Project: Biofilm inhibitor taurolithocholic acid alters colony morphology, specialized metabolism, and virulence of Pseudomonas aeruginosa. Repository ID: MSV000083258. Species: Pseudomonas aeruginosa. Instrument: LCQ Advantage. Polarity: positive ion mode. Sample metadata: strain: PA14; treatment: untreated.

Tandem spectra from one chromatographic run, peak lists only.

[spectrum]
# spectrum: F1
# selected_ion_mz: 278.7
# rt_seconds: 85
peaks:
(204.3 100) (148.8 55) (202.1 12) (221.8 6)

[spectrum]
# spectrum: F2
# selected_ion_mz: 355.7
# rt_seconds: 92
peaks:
(284.7 100) (267.0 64) (285.5 50) (355.8 41) (221.0 14)
(268.9 12) (268.0 8)

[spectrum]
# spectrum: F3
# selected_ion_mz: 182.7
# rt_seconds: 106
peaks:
(154.6 100) (126.5 64) (183.1 26) (163.8 15) (164.8 12)
(82.5 12) (96.8 7) (108.8 6) (104.8 5)

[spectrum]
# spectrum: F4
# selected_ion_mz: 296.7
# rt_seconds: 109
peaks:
(281.0 100) (278.2 52)

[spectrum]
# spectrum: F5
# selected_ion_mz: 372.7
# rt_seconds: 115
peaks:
(355.8 100) (356.8 91) (355.1 30)

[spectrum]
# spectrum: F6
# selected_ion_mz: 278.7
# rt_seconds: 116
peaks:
(204.5 100) (148.8 67) (249.7 11) (203.1 10) (261.0 8)
(200.9 7) (231.6 6) (278.7 4)

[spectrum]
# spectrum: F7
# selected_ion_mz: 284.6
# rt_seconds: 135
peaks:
(285.0 100) (247.2 22) (230.4 14) (234.6 10) (180.6 7)
(239.6 6) (112.4 5) (274.2 5) (265.5 4) (183.7 4)
(252.9 2) (248.7 2)

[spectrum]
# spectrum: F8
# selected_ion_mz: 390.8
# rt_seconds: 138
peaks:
(148.9 100) (278.7 62) (166.7 53) (260.3 15) (112.6 6)

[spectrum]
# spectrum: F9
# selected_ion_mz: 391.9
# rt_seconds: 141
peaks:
(148.9 100) (278.7 84) (166.7 22) (260.0 20) (279.7 9)
(149.9 5) (167.7 5) (180.7 4)

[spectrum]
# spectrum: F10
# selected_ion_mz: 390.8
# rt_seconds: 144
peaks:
(148.9 100) (166.7 54) (278.7 35) (260.2 21) (372.9 8)
(244.2 6) (149.7 5) (390.4 4)

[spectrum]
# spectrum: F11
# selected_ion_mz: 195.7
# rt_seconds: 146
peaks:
(163.6 100) (181.5 24) (180.9 23) (162.9 11) (178.0 6)
(195.7 4)

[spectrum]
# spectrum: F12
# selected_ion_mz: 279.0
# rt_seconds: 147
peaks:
(204.5 100) (148.8 51) (166.7 11) (203.8 7) (222.8 5)
(180.8 5) (202.7 4)

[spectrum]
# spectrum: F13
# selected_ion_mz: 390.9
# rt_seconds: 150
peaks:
(148.9 100) (278.6 63) (166.7 47) (260.0 14) (372.9 11)
(112.5 7) (121.0 6) (347.4 4)

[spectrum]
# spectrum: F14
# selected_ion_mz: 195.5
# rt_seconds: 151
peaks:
(162.8 100) (180.4 94) (163.7 60) (181.3 47) (161.9 23)
(176.6 16) (192.4 9) (89.0 7) (149.0 6) (194.0 6)
(166.7 6) (170.8 5) (185.6 5)

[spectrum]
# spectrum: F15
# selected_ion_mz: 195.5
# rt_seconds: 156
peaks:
(163.7 100) (162.7 90) (180.4 42) (181.4 32) (176.9 17)
(179.5 12) (193.5 7) (167.0 6) (177.8 4)

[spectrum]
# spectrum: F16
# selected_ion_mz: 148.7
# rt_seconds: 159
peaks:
(116.5 100) (134.4 90) (148.9 64) (120.8 29) (131.0 19)
(122.5 11) (130.2 10) (133.8 8) (100.5 8) (138.4 7)
(119.7 7) (75.7 7) (118.6 5) (87.9 4)

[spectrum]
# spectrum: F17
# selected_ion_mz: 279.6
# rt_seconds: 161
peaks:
(204.5 100) (148.9 32) (203.3 15) (205.4 13) (166.8 11)
(234.5 8)

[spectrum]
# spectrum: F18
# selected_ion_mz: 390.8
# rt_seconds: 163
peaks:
(149.0 100) (278.7 87) (166.6 53) (260.7 19) (250.9 13)
(110.8 9) (376.3 8) (162.9 5) (278.1 4) (112.6 4)

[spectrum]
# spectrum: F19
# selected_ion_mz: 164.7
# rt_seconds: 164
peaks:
(150.5 100) (132.6 90) (149.6 87) (131.6 54) (133.5 49)
(120.9 34) (164.5 32) (148.3 22) (117.5 21) (119.1 14)
(134.3 14) (145.6 10) (95.1 8) (136.4 8) (86.7 8)
(146.6 5) (89.7 5) (102.7 4)

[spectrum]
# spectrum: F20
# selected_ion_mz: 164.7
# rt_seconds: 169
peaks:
(132.7 100) (150.4 81) (131.7 40) (164.6 22) (133.5 11)
(120.4 10) (149.5 7) (116.9 6) (117.7 5) (122.8 5)

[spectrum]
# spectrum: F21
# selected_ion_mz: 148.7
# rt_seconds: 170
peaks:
(116.6 100) (149.0 35) (130.7 26) (134.7 25) (104.9 13)
(120.7 11) (84.6 4) (102.6 4)

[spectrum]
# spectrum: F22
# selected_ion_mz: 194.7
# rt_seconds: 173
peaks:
(179.5 100) (161.6 88) (162.7 20) (180.5 16) (176.7 14)
(195.0 9) (166.6 8) (148.9 8) (175.2 4)

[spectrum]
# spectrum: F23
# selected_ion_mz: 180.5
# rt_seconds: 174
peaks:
(162.7 100) (104.9 31) (122.9 18) (149.5 15) (166.6 13)
(147.8 9) (148.8 8) (117.8 7) (133.5 5) (109.1 5)
(180.5 5) (84.7 4)

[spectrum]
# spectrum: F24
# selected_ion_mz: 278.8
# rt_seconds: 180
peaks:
(204.5 100) (148.9 66) (222.8 14) (232.4 6) (220.7 5)

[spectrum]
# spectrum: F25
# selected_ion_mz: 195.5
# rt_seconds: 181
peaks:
(162.7 100) (180.4 77) (163.7 53) (166.8 37) (181.2 29)
(84.8 20) (189.5 20) (177.7 19) (179.1 14) (88.7 12)
(176.7 11) (148.3 9) (162.0 8) (195.9 8) (150.5 6)
(164.6 5)

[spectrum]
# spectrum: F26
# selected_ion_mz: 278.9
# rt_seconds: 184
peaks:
(204.4 100) (148.9 62) (166.6 11) (222.7 8) (203.6 4)

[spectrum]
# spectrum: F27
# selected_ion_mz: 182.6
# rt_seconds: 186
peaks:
(154.7 100) (126.7 19) (167.6 17) (164.8 14) (104.8 8)
(147.0 5) (58.7 4)

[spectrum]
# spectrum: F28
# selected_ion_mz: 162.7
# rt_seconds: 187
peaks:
(163.0 100) (106.6 73) (148.6 73) (134.8 58) (88.8 53)
(118.7 39) (104.7 29) (130.6 28) (131.8 24) (129.6 24)
(144.8 22) (117.0 20) (147.8 18) (100.9 17) (99.8 12)
(136.7 9) (159.4 5) (119.8 5)

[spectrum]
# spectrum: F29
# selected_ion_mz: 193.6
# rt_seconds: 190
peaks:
(179.5 100) (161.5 40) (130.8 11) (178.7 5) (133.0 4)
(146.9 4)

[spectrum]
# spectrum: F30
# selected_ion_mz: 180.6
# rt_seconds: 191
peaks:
(162.7 100) (122.8 81) (148.5 43) (180.9 38) (161.7 36)
(144.3 27) (72.7 21) (105.5 19) (166.4 18) (121.0 11)
(149.1 10) (104.7 9) (146.6 7)

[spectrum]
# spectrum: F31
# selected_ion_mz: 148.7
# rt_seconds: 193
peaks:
(116.6 100) (148.9 59) (134.6 46) (130.4 39) (120.8 25)
(101.7 11) (138.5 7) (58.7 7) (104.8 4)

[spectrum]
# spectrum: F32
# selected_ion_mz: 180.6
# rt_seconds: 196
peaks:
(162.8 100) (148.6 50) (104.9 24) (122.7 11) (149.5 9)
(135.6 6) (161.4 6) (162.1 5) (70.7 5)

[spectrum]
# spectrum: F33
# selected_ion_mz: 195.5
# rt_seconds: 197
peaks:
(162.7 100) (163.7 81) (180.6 59) (179.5 21) (181.5 21)
(159.7 18) (150.7 17) (132.6 17) (166.9 12) (88.4 11)
(187.4 10) (176.4 9) (148.4 9) (92.7 8) (138.9 8)
(167.7 4)

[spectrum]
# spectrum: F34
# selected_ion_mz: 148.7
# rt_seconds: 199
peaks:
(116.6 100) (149.0 52) (134.4 48) (130.7 37) (120.8 26)
(129.7 17) (101.8 16) (119.5 10) (122.6 9) (137.7 9)
(115.9 8) (100.6 7)

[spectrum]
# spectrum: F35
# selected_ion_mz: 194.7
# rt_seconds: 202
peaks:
(161.6 100) (179.5 92) (162.7 46) (180.5 24) (176.8 13)
(92.8 6) (194.7 6) (131.7 6) (136.8 5) (106.6 4)
(166.8 4) (148.6 4)

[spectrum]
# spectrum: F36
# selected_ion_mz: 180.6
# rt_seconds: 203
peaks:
(162.7 100) (148.7 54) (166.4 52) (122.8 42) (163.3 31)
(152.9 31) (110.6 13) (149.6 12) (134.9 11) (104.2 9)
(178.9 7) (112.6 7) (138.4 6)

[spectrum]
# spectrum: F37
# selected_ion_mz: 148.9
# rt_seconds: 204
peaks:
(148.9 100) (116.6 64) (134.4 51) (120.4 30) (138.5 20)
(106.9 19) (101.8 12) (72.8 12) (129.6 8) (121.7 6)
(130.9 3)

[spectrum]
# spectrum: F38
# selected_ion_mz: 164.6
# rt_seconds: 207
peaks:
(132.8 100) (150.6 71) (149.6 52) (120.7 43) (131.7 39)
(133.7 33) (117.7 30) (119.7 25) (104.7 23) (165.0 19)
(147.8 18) (146.6 17) (107.6 14) (105.7 12) (137.0 7)
(73.7 6) (108.8 5) (145.7 5)

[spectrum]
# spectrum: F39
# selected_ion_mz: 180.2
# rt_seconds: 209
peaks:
(162.6 100) (163.3 26) (165.2 21) (149.6 21) (133.6 18)
(151.7 15) (105.9 12) (119.4 12) (147.5 11) (166.6 9)
(120.7 6) (176.6 5)

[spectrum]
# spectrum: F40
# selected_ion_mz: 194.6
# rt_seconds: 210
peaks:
(179.6 100) (161.6 60) (162.6 11) (176.9 8) (180.6 8)
(175.9 6)

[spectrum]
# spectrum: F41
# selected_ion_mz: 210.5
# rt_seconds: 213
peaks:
(177.6 100) (148.9 100) (192.7 92) (195.3 69) (210.7 36)
(181.2 33) (186.5 31) (122.9 30) (178.6 29) (168.8 28)
(105.0 27) (191.1 20) (193.4 17) (188.9 15) (184.6 13)
(150.4 12) (109.1 11) (174.8 7)

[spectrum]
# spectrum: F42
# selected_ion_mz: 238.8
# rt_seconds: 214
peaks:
(162.7 100) (203.1 17) (224.3 14) (132.6 13) (178.7 10)
(219.8 8) (220.5 8) (192.8 7) (209.3 6) (184.0 5)
(238.8 4)

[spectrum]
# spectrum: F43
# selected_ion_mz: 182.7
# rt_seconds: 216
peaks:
(154.6 100) (126.6 19) (164.8 12) (105.0 4)

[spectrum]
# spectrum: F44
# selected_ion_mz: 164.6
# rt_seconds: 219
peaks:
(149.4 100) (132.6 88) (131.6 79) (133.6 59) (150.4 58)
(104.8 30) (119.4 21) (117.5 20) (103.8 12) (120.1 11)
(118.7 11) (138.7 11) (135.8 10) (101.5 9) (135.1 8)
(137.6 8) (146.3 8)

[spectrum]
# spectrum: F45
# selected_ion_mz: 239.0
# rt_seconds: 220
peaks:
(162.8 100) (221.0 25) (192.5 18) (176.7 10) (238.7 9)
(210.8 7) (179.1 7) (116.5 7) (164.9 4)

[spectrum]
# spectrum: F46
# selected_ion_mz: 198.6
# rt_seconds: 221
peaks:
(162.8 100) (184.4 50) (113.9 47) (166.4 43) (180.7 31)
(92.8 27) (152.8 25) (110.1 18) (136.8 18) (198.6 16)
(179.3 12) (139.0 8) (110.7 7)

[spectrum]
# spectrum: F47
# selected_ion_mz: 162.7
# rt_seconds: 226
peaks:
(162.9 100) (118.6 90) (106.6 88) (104.7 30) (130.7 26)
(88.6 21) (148.6 14) (144.9 12) (134.6 12) (100.4 12)
(147.1 12) (89.8 11) (116.4 11) (129.5 8) (128.3 7)
(99.0 7) (131.6 6) (102.4 5)

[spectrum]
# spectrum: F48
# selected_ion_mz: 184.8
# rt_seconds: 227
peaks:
(166.9 100) (185.0 64) (166.2 20) (96.5 14) (154.4 12)
(152.8 12) (68.8 11) (85.9 8) (157.5 7) (121.6 6)
(169.6 6) (108.6 6) (71.1 5)

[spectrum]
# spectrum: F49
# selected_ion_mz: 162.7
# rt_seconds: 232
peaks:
(162.7 100) (106.8 63) (118.8 62) (130.7 50) (88.8 28)
(135.0 28) (144.5 24) (101.0 17) (116.8 17) (132.9 16)
(159.7 14) (131.4 12) (148.5 7) (100.0 7) (136.4 6)
(117.9 4)

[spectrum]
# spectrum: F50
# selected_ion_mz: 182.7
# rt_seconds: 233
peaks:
(154.7 100) (126.6 15) (164.8 12) (167.6 6) (182.8 5)

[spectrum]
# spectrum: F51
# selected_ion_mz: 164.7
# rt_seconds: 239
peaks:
(132.7 100) (150.5 88) (133.6 28) (149.4 27) (104.8 23)
(131.6 21) (106.7 12) (120.8 11) (101.3 11) (136.4 10)
(134.7 6) (89.6 5) (107.9 5)

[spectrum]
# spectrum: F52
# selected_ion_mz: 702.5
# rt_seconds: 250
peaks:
(566.4 100) (430.5 87) (362.4 38) (498.3 30) (702.2 9)
(633.7 8)

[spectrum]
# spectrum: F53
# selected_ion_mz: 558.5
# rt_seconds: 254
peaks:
(422.5 100) (489.7 55) (234.5 30) (529.8 26) (421.4 22)
(511.3 22) (512.6 19) (158.6 16) (507.6 13) (472.4 7)
(509.0 6) (515.1 4)

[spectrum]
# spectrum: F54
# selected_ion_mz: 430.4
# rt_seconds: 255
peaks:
(362.5 100) (226.6 29) (294.5 21) (430.3 15) (415.5 11)
(376.6 7) (398.3 5) (351.3 5)

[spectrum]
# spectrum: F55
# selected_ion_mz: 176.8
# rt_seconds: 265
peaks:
(176.6 100) (130.7 84) (148.4 60) (158.7 28) (122.9 8)
(166.3 8) (130.1 7) (160.4 5) (132.9 5) (162.5 5)

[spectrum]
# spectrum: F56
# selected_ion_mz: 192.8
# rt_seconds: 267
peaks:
(148.8 100) (192.7 52) (164.6 33) (174.7 15) (145.8 10)
(133.6 7) (73.9 6) (163.6 4) (183.7 4)

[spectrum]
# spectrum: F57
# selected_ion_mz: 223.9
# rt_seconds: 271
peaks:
(191.6 100) (223.9 36) (176.7 29) (197.9 18) (209.5 12)
(191.0 11) (130.9 9) (205.1 7) (192.5 7) (166.7 6)
(208.4 5) (207.1 5) (195.3 5) (203.0 5)

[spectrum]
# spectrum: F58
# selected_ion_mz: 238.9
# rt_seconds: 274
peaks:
(206.7 100) (190.6 70) (162.7 68) (238.7 40) (207.6 39)
(200.7 25) (189.5 22) (192.1 21) (164.6 20) (176.9 18)
(208.7 17) (192.9 16) (220.8 13) (165.8 12) (180.6 11)
(194.5 11) (178.7 10) (136.9 8)

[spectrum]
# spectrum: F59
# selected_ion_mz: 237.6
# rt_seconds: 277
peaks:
(207.4 100) (189.5 48) (163.6 37) (177.8 31) (188.5 15)
(145.6 14) (205.4 11) (206.5 9) (221.5 9) (219.5 8)

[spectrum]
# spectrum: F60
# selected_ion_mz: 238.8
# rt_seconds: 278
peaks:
(207.3 100) (238.9 67) (162.8 38) (189.4 31) (177.8 24)
(163.7 24) (190.7 20) (178.8 16) (176.9 13) (229.9 11)
(193.6 9) (220.7 9) (205.6 9) (164.6 8) (191.8 6)
(146.5 6) (219.8 6) (145.5 6)

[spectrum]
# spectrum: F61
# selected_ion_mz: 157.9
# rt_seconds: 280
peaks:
(111.8 100) (120.3 33) (158.0 32) (138.7 24) (118.4 17)
(139.7 11) (96.6 8) (124.7 8) (140.7 6) (99.3 6)
(150.6 6) (114.8 5)

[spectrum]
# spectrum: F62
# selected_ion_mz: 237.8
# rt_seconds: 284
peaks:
(207.4 100) (189.5 52) (177.6 31) (163.5 15) (145.6 14)
(237.7 12) (205.7 11) (218.9 11) (182.3 8) (192.7 8)
(200.1 6) (184.7 6) (199.1 5) (191.7 5)

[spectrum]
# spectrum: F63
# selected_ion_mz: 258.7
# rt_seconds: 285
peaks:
(222.8 100) (184.4 13) (229.7 11) (196.8 6) (241.6 5)

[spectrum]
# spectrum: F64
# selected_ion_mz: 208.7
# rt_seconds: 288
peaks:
(172.7 100) (191.8 53) (190.7 43) (134.8 34) (208.9 31)
(189.7 17) (207.1 15) (176.5 14) (171.4 9) (104.7 9)
(178.7 9) (193.3 8) (160.5 8) (164.7 6) (163.0 6)

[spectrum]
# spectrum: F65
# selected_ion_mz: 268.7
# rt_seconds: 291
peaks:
(268.6 100) (222.7 97) (176.8 78) (192.9 38) (80.6 26)
(203.9 22) (193.9 20) (194.7 16) (204.7 13) (207.3 9)

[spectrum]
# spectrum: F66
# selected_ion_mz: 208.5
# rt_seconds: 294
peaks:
(190.7 100) (162.7 41) (208.8 23) (134.6 19) (164.6 17)
(178.6 14) (160.8 12) (172.9 11) (116.9 11) (108.9 9)
(191.7 9) (79.7 8) (187.9 7) (138.8 7) (152.8 7)
(180.6 6) (169.6 6) (188.6 5)

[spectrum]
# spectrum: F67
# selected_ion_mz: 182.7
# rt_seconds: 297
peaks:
(154.7 100) (182.8 15) (126.6 14) (165.0 9) (163.7 6)
(104.8 6) (153.6 5)

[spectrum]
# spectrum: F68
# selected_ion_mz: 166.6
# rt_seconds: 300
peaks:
(104.8 100) (166.7 90) (148.8 63) (119.8 44) (152.7 40)
(134.5 35) (75.6 29) (106.8 26) (138.9 18) (110.6 16)
(122.8 12) (151.6 8) (133.6 6)

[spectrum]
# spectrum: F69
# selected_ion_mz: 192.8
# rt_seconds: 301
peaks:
(148.8 100) (192.6 87) (164.6 54) (159.1 50) (174.9 41)
(145.4 30) (116.7 24) (135.2 15) (178.6 13) (125.7 11)
(142.5 10) (136.7 8) (162.3 6) (177.8 5)

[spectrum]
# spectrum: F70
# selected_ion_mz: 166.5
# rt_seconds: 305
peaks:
(148.5 100) (152.3 91) (127.5 29) (124.7 27) (150.5 27)
(119.9 23) (133.9 19) (105.8 15) (104.8 14) (74.7 14)
(120.6 13) (130.6 11) (149.2 11) (134.7 10) (154.8 8)
(138.9 7) (166.7 4)

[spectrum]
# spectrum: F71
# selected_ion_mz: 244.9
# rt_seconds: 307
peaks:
(181.0 100) (226.9 27) (244.8 12) (239.3 11)

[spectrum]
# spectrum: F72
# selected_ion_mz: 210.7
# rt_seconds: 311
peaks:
(192.8 100) (191.9 52) (168.8 47) (148.7 44) (177.8 43)
(108.9 29) (167.0 27) (164.7 22) (193.6 19) (126.0 14)
(179.0 14) (195.6 14) (163.6 12) (94.7 9) (150.8 8)
(196.4 6)

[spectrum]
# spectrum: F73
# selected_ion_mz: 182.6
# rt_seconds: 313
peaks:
(154.7 100) (164.8 16) (126.7 13) (167.4 5) (105.0 5)

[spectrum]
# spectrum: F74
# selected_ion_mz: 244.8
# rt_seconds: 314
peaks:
(181.0 100) (226.8 29) (213.8 8) (225.9 7) (234.3 6)
(206.7 4) (179.7 4)
